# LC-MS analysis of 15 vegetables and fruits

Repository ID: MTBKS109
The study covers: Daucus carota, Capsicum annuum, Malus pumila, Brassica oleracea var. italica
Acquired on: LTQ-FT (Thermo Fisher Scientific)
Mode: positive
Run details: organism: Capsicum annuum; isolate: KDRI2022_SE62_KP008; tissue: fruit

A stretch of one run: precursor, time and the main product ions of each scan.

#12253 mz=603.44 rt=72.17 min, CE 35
Peak m/z	rel_int [%]
187.24	5
227.12	6
301.18	9
423.52	11
435.42	5
463.37	5
539.43	5
557.44	24
567.43	34
585.42	100

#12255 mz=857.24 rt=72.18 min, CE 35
Peak m/z	rel_int [%]
426.27	41
499.65	46
541.42	100
577.42	64
599.60	56
723.43	51
736.30	55
778.99	38
837.87	56
839.56	64

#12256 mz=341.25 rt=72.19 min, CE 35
Peak m/z	rel_int [%]
325.23	100

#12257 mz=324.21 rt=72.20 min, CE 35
Peak m/z	rel_int [%]
268.10	100

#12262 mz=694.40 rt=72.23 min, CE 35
Peak m/z	rel_int [%]
261.28	36
353.41	100
393.52	42
497.42	83
532.35	42
545.75	38
576.63	37
659.31	54
666.22	38
676.38	81

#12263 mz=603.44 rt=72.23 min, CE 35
Peak m/z	rel_int [%]
231.19	7
299.39	6
301.14	9
379.16	6
395.22	7
423.40	11
557.59	23
567.39	36
584.97	20
585.59	100

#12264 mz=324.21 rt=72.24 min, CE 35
Peak m/z	rel_int [%]
268.13	100

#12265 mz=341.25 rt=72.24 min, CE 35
Peak m/z	rel_int [%]
325.24	100

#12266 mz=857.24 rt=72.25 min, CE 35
Peak m/z	rel_int [%]
482.24	39
554.39	32
577.68	32
583.08	43
607.28	34
694.23	100
695.40	73
817.47	32
823.35	33
839.65	47

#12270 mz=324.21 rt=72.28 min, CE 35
Peak m/z	rel_int [%]
268.10	100

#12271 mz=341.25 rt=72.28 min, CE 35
Peak m/z	rel_int [%]
325.22	100

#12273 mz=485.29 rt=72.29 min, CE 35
Peak m/z	rel_int [%]
268.30	37
318.74	29
337.48	38
368.29	32
399.13	42
408.09	45
449.50	31
466.63	40
467.26	100
468.39	46
